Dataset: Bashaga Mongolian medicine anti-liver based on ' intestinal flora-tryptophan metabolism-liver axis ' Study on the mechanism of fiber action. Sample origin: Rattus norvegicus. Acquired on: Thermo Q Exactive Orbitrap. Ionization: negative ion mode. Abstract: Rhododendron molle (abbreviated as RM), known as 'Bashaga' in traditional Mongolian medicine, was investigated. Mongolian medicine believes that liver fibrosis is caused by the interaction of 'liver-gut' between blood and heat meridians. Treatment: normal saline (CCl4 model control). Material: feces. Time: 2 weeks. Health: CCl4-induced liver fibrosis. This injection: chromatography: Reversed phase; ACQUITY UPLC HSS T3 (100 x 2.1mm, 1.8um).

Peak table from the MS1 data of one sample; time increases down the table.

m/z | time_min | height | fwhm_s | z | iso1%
553.3209 | 5.41 | 4.5e5 | 9 | 1 | 34
921.4849 | 5.41 | 3.8e5 | 9 | 1 | 37
721.4293 | 5.41 | 3.3e5 | 19 | 1 | 46
469.3288 | 5.41 | 2.9e5 | 9 | - | -
459.1793 | 5.41 | 2.8e5 | 9 | - | -
487.1737 | 5.41 | 1.3e5 | 9 | - | -
306.8156 | 5.41 | 1.3e5 | 47 | - | -
552.3080 | 5.41 | 1.2e5 | 30 | - | -
523.3276 | 5.41 | 1.1e5 | 28 | - | -
184.9015 | 5.41 | 6.7e4 | 52 | - | -
190.8578 | 5.41 | 6.2e4 | 32 | - | -
585.4008 | 5.41 | 5.1e4 | 17 | - | -
458.2845 | 5.41 | 3.0e4 | 15 | - | -
501.3224 | 5.45 | 5.1e5 | 9 | 1 | 31
631.3267 | 5.45 | 3.4e5 | 9 | 1 | 37
188.8939 | 5.45 | 3.1e5 | 199 | - | -
193.9100 | 5.45 | 3.1e5 | 88 | - | -
649.2688 | 5.45 | 1.9e5 | 9 | - | -
712.2645 | 5.45 | 1.8e5 | 9 | - | -
591.3185 | 5.45 | 1.6e5 | 11 | - | -
497.2941 | 5.45 | 1.4e5 | 15 | - | -
569.1801 | 5.45 | 1.4e5 | 6 | - | -
549.2526 | 5.45 | 1.3e5 | 11 | - | -
459.1144 | 5.45 | 1.0e5 | 15 | - | -
696.2766 | 5.45 | 1.0e5 | 9 | - | -
478.3256 | 5.45 | 9.8e4 | 15 | - | -
201.1489 | 5.45 | 7.4e4 | 15 | - | -
407.2108 | 5.49 | 4.4e5 | 11 | 1 | 18
403.2489 | 5.49 | 1.5e5 | 13 | - | -
633.2735 | 5.49 | 1.4e5 | 6 | - | -
533.3478 | 5.49 | 1.4e5 | 9 | - | -
781.5584 | 5.49 | 1.0e5 | 26 | - | -
375.1944 | 5.49 | 9.4e4 | 11 | - | -
355.2492 | 5.49 | 7.5e4 | 6 | - | -
617.2413 | 5.49 | 7.0e4 | 9 | - | -
494.3206 | 5.49 | 6.1e4 | 9 | - | -
234.1577 | 5.49 | 4.8e4 | 17 | - | -
773.3793 | 5.49 | 4.7e4 | 21 | - | -
731.4942 | 5.52 | 1.1e5 | 9 | - | -
315.2178 | 5.52 | 1.1e5 | 9 | - | -
349.2384 | 5.52 | 9.5e4 | 6 | - | -
341.1964 | 5.52 | 7.2e4 | 15 | - | -
112.9979 | 5.52 | 5.0e4 | 60 | - | -
387.2754 | 5.52 | 4.3e4 | 9 | - | -
308.1194 | 5.52 | 4.0e4 | 13 | - | -
187.8973 | 5.52 | 2.8e4 | 28 | - | -
891.4739 | 5.56 | 1.9e5 | 9 | 1 | 60
519.2786 | 5.56 | 1.0e5 | 9 | - | -
510.3257 | 5.59 | 4.1e5 | 9 | 1 | 41
221.1542 | 5.59 | 4.1e5 | 6 | - | -
465.2971 | 5.59 | 3.0e5 | 19 | 1 | 28
307.1913 | 5.59 | 2.6e5 | 6 | - | -
365.2334 | 5.59 | 1.8e5 | 11 | - | -
401.2810 | 5.59 | 1.4e5 | 9 | - | -
419.2917 | 5.59 | 1.3e5 | 11 | - | -
393.1006 | 5.59 | 1.1e5 | 9 | - | -
426.2503 | 5.59 | 1.1e5 | 9 | - | -
527.2682 | 5.59 | 9.3e4 | 11 | - | -
357.2282 | 5.59 | 7.8e4 | 9 | - | -
401.0876 | 5.59 | 7.3e4 | 58 | - | -
328.2212 | 5.59 | 4.8e4 | 9 | - | -
779.5461 | 5.63 | 4.6e5 | 9 | - | -
339.1998 | 5.63 | 4.1e5 | 88 | - | -
452.2652 | 5.63 | 4.0e5 | 9 | 1 | 24
552.1894 | 5.63 | 2.8e5 | 11 | 1 | 26
474.2472 | 5.63 | 2.4e5 | 9 | - | -
569.1795 | 5.63 | 2.3e5 | 9 | 1 | 23
279.1601 | 5.63 | 1.7e5 | 9 | - | -
603.1880 | 5.63 | 1.7e5 | 11 | - | -
463.3434 | 5.63 | 1.6e5 | 30 | 1 | 24
578.1816 | 5.63 | 1.6e5 | 11 | 1 | 36
550.1109 | 5.63 | 1.4e5 | 13 | - | -
471.2423 | 5.63 | 1.4e5 | 11 | - | -
309.2070 | 5.63 | 1.3e5 | 19 | - | -
552.1082 | 5.63 | 1.1e5 | 11 | - | -
525.1720 | 5.63 | 9.5e4 | 9 | - | -
620.1778 | 5.63 | 9.1e4 | 11 | - | -
525.2879 | 5.63 | 8.9e4 | 13 | - | -
123.8934 | 5.63 | 7.9e4 | 32 | - | -
519.2271 | 5.63 | 7.6e4 | 11 | - | -
698.1194 | 5.63 | 7.1e4 | 6 | - | -
475.3429 | 5.63 | 6.8e4 | 13 | - | -
425.2001 | 5.63 | 6.5e4 | 9 | - | -
541.2834 | 5.63 | 6.3e4 | 11 | - | -
379.2143 | 5.63 | 6.0e4 | 15 | - | -
406.2679 | 5.63 | 5.6e4 | 13 | - | -
449.3273 | 5.66 | 4.9e5 | 11 | 1 | 34
405.1950 | 5.66 | 1.5e5 | 15 | - | -
349.2019 | 5.66 | 8.2e4 | 9 | - | -
715.1088 | 5.66 | 7.3e4 | 11 | - | -
210.9494 | 5.66 | 5.1e4 | 45 | - | -
338.8596 | 5.66 | 4.8e4 | 15 | - | -
192.9281 | 5.66 | 4.6e4 | 19 | - | -
237.0614 | 5.66 | 3.8e4 | 28 | - | -
551.3584 | 5.66 | 3.4e4 | 13 | - | -
495.3108 | 5.66 | 3.3e4 | 15 | - | -
249.8918 | 5.66 | 3.3e4 | 15 | - | -
465.3217 | 5.70 | 5.0e5 | 8 | 1 | 31
387.2541 | 5.70 | 3.6e5 | 11 | - | -
242.8997 | 5.70 | 1.9e5 | 88 | - | -
